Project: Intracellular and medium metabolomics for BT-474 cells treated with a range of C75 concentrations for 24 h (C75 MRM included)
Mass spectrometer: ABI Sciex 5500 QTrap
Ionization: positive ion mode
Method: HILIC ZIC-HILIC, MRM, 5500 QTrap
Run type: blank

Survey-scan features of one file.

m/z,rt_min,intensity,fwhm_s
69.070,3.80,1.0e3,3
86.096,4.24,4.4e3,21
69.070,4.41,3.6e3,9
69.070,4.73,1.4e3,10
122.027,7.09,4.4e6,146
76.039,7.54,2.5e4,75
60.080,10.48,3.1e3,121
